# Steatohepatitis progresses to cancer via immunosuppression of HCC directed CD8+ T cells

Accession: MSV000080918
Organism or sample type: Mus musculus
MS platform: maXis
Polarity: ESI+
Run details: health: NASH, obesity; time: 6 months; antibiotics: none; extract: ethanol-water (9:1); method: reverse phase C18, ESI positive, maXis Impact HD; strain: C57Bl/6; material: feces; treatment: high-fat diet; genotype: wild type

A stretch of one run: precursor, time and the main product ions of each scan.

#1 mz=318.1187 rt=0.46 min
strong (>30%): 182.0807 137.0453
medium (5-30%): 189.1238 183.0828 165.0534 138.0463 136.0765 123.0430
weak (<5%): 147.1079 143.1186 132.1011 130.0858 129.1018 119.0497

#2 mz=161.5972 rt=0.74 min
strong (>30%): 120.0806
medium (5-30%): 158.0910 153.0809 134.0309 132.0777 130.0973 130.0834 116.0675
weak (<5%): 145.0870 142.9603 118.0659 116.0889 110.9720 88.0331

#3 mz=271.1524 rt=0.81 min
strong (>30%): 271.1517
medium (5-30%): 252.0213 227.1041 218.1461 199.1064 147.1134 141.1012 129.1013 86.0953 84.0818
weak (<5%): 209.0919 186.1146 142.0982 85.0641

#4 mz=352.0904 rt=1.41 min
strong (>30%): 112.0509
medium (5-30%): 241.0491 221.2260 187.1045 175.1174 156.0703 113.0516 106.0468 102.0546
weak (<5%): 189.0970 174.9737 147.1143 130.0921 97.0274

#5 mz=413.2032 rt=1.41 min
strong (>30%): 413.2054 187.1077
medium (5-30%): 353.1399 316.1487 299.1396 298.1411 296.1156 244.1693 227.1040 216.0966 209.0978 199.1082 188.1101 159.0767

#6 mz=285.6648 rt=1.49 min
strong (>30%): 284.1611 244.1638 207.1318 187.1072 169.0957 159.0759 141.1029 131.0798 116.0721
medium (5-30%): 257.2451 227.1532 152.0586 129.1011 84.0818

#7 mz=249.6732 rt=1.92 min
strong (>30%): 199.1794 175.1191 86.0967
medium (5-30%): 227.1736 200.1832 185.1039 185.0700 159.0931 147.1097 130.0854 129.1035 87.1007 84.0827
weak (<5%): 149.0983

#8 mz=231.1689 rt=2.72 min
strong (>30%): 231.1677 160.1321
medium (5-30%): 185.1264 184.1672 157.1301 86.0973 81.0693
weak (<5%): 199.7932 186.1289 163.0928 146.0317 136.0733 113.0569 100.0734

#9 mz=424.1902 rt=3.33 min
strong (>30%): 303.1686 180.1015
medium (5-30%): 424.1891 304.1726 124.0758 86.0981
weak (<5%): 422.2407 405.2666 243.1316 229.1568 199.1798 181.1058 138.0883 129.1024

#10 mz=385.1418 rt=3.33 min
strong (>30%): 303.1684 180.1015
medium (5-30%): 304.1702 260.1267 181.1044 138.0900 124.0772 120.0800
weak (<5%): 383.1997 162.0884 130.0658 86.0976

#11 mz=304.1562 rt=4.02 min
strong (>30%): 304.1575
medium (5-30%): 302.2253 302.1703 287.1259 283.1346 266.2104 258.1169 248.1950 212.1102 205.9640 180.1015 169.0274 137.0985 132.0090

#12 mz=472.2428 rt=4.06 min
strong (>30%): 472.2416 347.1602 180.1005
medium (5-30%): 470.2269 348.1661 345.1434 303.1713 245.1892 229.1540 227.1732 199.1804 168.0645 124.0757 86.0974

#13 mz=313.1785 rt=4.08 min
strong (>30%): 313.1828 268.1787 267.1733 211.1093
medium (5-30%): 311.1372 277.1474 265.2605 247.2426 209.1399 192.0916 187.1093 173.0966 168.0999 119.0866

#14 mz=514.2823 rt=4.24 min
strong (>30%): 514.2775 512.2411 496.2748 479.2664 478.2638 462.2659 460.2561 335.2374 208.0676 126.0201 86.0975
medium (5-30%): 353.2451 170.0584 120.0804

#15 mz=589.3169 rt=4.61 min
strong (>30%): 589.3116 586.9779 373.2768 343.1642 159.0905 120.0793 86.0984
medium (5-30%): 587.6005 587.3266 586.3301 217.0956 202.1225 201.1206 129.1031

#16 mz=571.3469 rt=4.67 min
strong (>30%): 516.1865 391.2799 373.2703 355.2638
medium (5-30%): 569.3064 568.7939 554.2450 552.2055 534.1959 374.2713 337.2541 159.1192 129.0990 120.0826

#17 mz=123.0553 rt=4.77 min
strong (>30%): 123.0559
medium (5-30%): 105.0711

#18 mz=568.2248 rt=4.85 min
strong (>30%): 545.2072 527.1975 411.2198
medium (5-30%): 547.2112 546.2091 528.2007 509.1810 465.2524 447.2393 430.2291 429.2322 412.2256 394.2136 393.2122

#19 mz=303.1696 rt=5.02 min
strong (>30%): 303.1674 243.1502
medium (5-30%): 286.1423 274.1570 244.1440 230.1469 229.1333 215.1154 209.1048 201.1370 200.1411 199.0757 136.0720 113.0554

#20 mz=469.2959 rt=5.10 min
strong (>30%): 465.2518 457.7875 448.2406 447.2444 446.2825 437.2740 429.2319 419.2629 411.2233 410.7646 410.2572 401.2531 373.2717 355.2646

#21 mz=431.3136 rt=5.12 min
strong (>30%): 431.3107 429.2587 413.2996 355.2622 159.1194
medium (5-30%): 414.3000 399.3311 374.2762 356.2602 337.2582 227.1724 213.1611 170.1099 143.0846

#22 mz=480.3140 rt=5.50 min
strong (>30%): 480.3186 462.3011 444.2977
medium (5-30%): 478.2208 464.2892 463.3057 446.2978 426.2829 353.2431 335.2374 213.1655 209.1289 197.1298 181.0977

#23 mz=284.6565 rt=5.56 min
strong (>30%): 271.1455 262.1405 253.1334 241.1271 223.1165
medium (5-30%): 273.1454 267.1230 259.1347 257.2451 250.1346 232.1219 214.1100 205.1115 191.1176

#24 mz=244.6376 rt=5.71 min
strong (>30%): 242.1352 233.1291 224.1242
medium (5-30%): 215.1180 167.9569 107.0939
weak (<5%): 226.1290 191.0989 187.0858 186.1407 163.0693 155.0187 97.1000 79.0600

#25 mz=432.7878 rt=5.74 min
strong (>30%): 432.7852 431.2763
medium (5-30%): 413.2904 389.2479 276.1720 264.1624 181.1052 166.0827
weak (<5%): 431.1933 430.3042 424.7868 355.2666 310.1731 110.0699

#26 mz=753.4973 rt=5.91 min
strong (>30%): 357.2774 279.2300
medium (5-30%): 358.2812 280.2339 161.1291
weak (<5%): 375.2886 339.2657 275.1987 221.1528 189.1637 175.1475 149.1332 135.1168 81.0703

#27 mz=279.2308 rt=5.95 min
strong (>30%): 279.2285
medium (5-30%): 266.1537 258.1764 237.1386 209.1498 203.1436 191.1408 123.1161 121.0999 109.1003 107.0260 95.0851 91.0560 81.0704

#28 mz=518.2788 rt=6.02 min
strong (>30%): 495.2686 467.2670 449.2570 431.2460 413.2350 395.2241
medium (5-30%): 497.2719 496.2655 477.2488 468.2723 450.2642 447.2383 414.2454 396.2251

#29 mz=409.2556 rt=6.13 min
strong (>30%): 409.2537
medium (5-30%): 407.6755 407.2418 407.1997 390.2326 389.2699 379.1431 373.2815 372.2637 355.2540 210.9295 171.1151 162.0653 161.0972

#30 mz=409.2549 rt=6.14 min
strong (>30%): 409.2574
medium (5-30%): 407.2381 407.1823 392.3140 391.2806 373.2805 371.2464 357.2840 354.2647 209.1199 197.1304 191.0429 147.1173 119.0864

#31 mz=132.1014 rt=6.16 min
strong (>30%): 132.1034 86.0963
medium (5-30%): 87.0152 80.9913 75.0282

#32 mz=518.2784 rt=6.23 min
strong (>30%): 495.2639 467.2662 449.2563 431.2432 413.2374
medium (5-30%): 513.2731 496.2669 477.2657 468.2635 450.2609 432.2442 414.2374 396.2277 395.2256

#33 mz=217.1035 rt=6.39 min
strong (>30%): 217.1024
medium (5-30%): 215.0561 210.9884 195.0201 194.1078 192.9753 181.1646 177.1070 174.9573 132.0617 113.9606
weak (<5%): 210.8056

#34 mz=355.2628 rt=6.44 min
strong (>30%): 355.2611
medium (5-30%): 344.1847 335.2579 301.2332 215.0216 213.1647 203.0538 199.1465 193.1213 163.1125 163.0012 107.0836 95.0890 83.0522

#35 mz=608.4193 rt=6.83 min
strong (>30%): 608.4204 449.2606 447.2402 357.2788
medium (5-30%): 606.3831 605.3665 467.2709 450.2610 431.2480 429.2235 414.2388 413.2403 395.2281 358.2826

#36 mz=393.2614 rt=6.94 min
strong (>30%): 393.2639
medium (5-30%): 391.1245 375.2017 374.2734 355.2703 249.1122 223.1079 195.1413 183.1025 162.0628 144.0566 135.1158 124.9897 109.1089

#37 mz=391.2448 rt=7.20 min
strong (>30%): 391.2454
medium (5-30%): 379.6957 307.2576 231.1757 157.1069
weak (<5%): 389.2537 388.6664 376.2414 371.2610 367.2683 358.3172 261.2270 223.1736 174.1382

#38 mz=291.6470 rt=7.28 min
strong (>30%): 273.0021 228.9766 184.0725 180.9565 162.9463 119.0869 118.9202 104.1084
medium (5-30%): 216.9782 198.9505 184.8358 105.1171 91.0567 86.0984

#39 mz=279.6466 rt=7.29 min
strong (>30%): 275.9298 273.1593 265.2548 246.9825 240.1018 239.1058 192.9572 184.0735 167.0394 157.0119 136.9325 115.0555 112.9959 104.1078

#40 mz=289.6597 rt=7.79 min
strong (>30%): 240.0990 184.0707
medium (5-30%): 280.1306 277.1451 276.1475 271.2274 271.0079 256.0023 254.9568 252.9503 228.9364 186.0362 185.0765 170.9120

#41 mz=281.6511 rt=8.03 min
strong (>30%): 280.1328 271.1250 263.2338 245.2306 184.0709 172.9534 146.0129 136.9292 111.1202 97.1037 83.0898
medium (5-30%): 262.1224 226.9495 96.0881

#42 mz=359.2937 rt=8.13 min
strong (>30%): 359.2964
medium (5-30%): 341.2943 263.1977 249.1836 235.1695 195.1363 181.1239 163.1459 149.1316 135.1171 121.1014 109.1007 107.0850 81.0709

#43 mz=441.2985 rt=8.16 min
strong (>30%): 441.2966 420.2079
medium (5-30%): 421.2187 402.1990
weak (<5%): 439.3094 403.2019 379.2828 319.2119 301.1992 279.1239 207.8006 159.1182 123.1200 97.0994

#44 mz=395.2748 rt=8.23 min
strong (>30%): 395.2753
medium (5-30%): 393.2569 393.2021 373.7536 350.3463 324.0748 241.1945 217.1603 183.0420 173.0249 167.8782 155.0113 116.9149 99.0797

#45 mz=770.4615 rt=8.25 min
strong (>30%): 770.4634 753.4490 752.4562 623.4093 520.3851 274.1002
medium (5-30%): 755.4365 754.4684 641.9585 624.4078 578.5214 518.9965 400.8289 179.0702

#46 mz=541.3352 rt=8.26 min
strong (>30%): 541.3325
medium (5-30%): 538.3128 184.0736
weak (<5%): 538.8245 524.8397 507.4993 433.4883 365.6678 359.9957 341.2988 335.1564 330.1293 122.1053 81.0679

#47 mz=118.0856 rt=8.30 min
strong (>30%): 118.0861
medium (5-30%): 76.9325

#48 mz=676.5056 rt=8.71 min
strong (>30%): 351.2498
medium (5-30%): 512.8764 512.3743 352.2529 348.7437 348.2418 230.1347
weak (<5%): 513.3762 349.2439 311.1884 112.0282

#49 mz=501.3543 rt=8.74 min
strong (>30%): 501.3549
medium (5-30%): 327.2850
weak (<5%): 499.3618 499.3234 498.3138 481.2966 348.7386 348.2405 340.1950 328.2934 311.1957 287.1287 279.1542 155.0079

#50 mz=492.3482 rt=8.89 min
strong (>30%): 492.3427 320.3295
medium (5-30%): 490.2979 489.3545 483.8475 474.3556 426.2701 418.3053 361.3147 338.3466 299.2360 221.1413 217.0341 184.9561

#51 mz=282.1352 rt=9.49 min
strong (>30%): 282.1358 264.1272 252.1265 243.1213 241.1255
medium (5-30%): 259.0550 236.1128 231.1208 229.1290 222.1176 215.1008 214.0978 209.1109 207.0933

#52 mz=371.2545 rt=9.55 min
strong (>30%): 371.2557 350.2592
medium (5-30%): 369.2386 350.7653 331.2171 313.2099 311.2915
weak (<5%): 351.2650 350.2219 263.2361 245.2206 231.1383 112.0283 95.0864

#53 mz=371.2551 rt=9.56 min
strong (>30%): 350.7596 350.2560
medium (5-30%): 371.2556 351.2589 331.2159 313.2036 295.1959 231.1371 131.0021 112.0296
weak (<5%): 332.2155 311.2979 223.0474 149.0110

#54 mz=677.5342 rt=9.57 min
strong (>30%): 515.8984 515.3964 353.2659 350.7585 350.2581 347.2534
medium (5-30%): 516.3995 387.2411 349.2679 348.2588 331.2129 313.2027 231.1448 223.0474

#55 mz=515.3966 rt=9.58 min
strong (>30%): 350.7599 350.2578
medium (5-30%): 515.3977 387.2392 351.2607 331.2158 313.2063 231.1431 223.0479 142.0262 131.0014 112.0281
weak (<5%): 295.1929 240.1458

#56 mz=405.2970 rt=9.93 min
strong (>30%): 405.2975
medium (5-30%): 171.1367
weak (<5%): 403.3157 403.2839 386.2513 385.7553 385.2601 337.2043 265.2523 241.8407 232.9805 172.1431 135.1149 121.1026

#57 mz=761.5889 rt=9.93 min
strong (>30%): 405.2959 379.2809
medium (5-30%): 406.3010 380.2846
weak (<5%): 407.3061 402.2873 389.2860 184.0713

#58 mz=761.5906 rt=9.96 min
strong (>30%): 405.2960 379.2820
medium (5-30%): 406.3001 380.2850
weak (<5%): 411.2700 407.3040 389.2843 184.0729

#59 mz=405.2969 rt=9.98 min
strong (>30%): 405.2982
medium (5-30%): 171.1378
weak (<5%): 403.2815 403.2361 389.2842 386.7579 363.7836 353.1783 340.2997 265.2522 244.1460 207.0195 205.1021 174.9881

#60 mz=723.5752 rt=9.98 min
strong (>30%): 379.2807
medium (5-30%): 380.2834 370.2741 367.2789
weak (<5%): 721.4761 381.2806 376.2766 370.7714 368.2809 184.0705
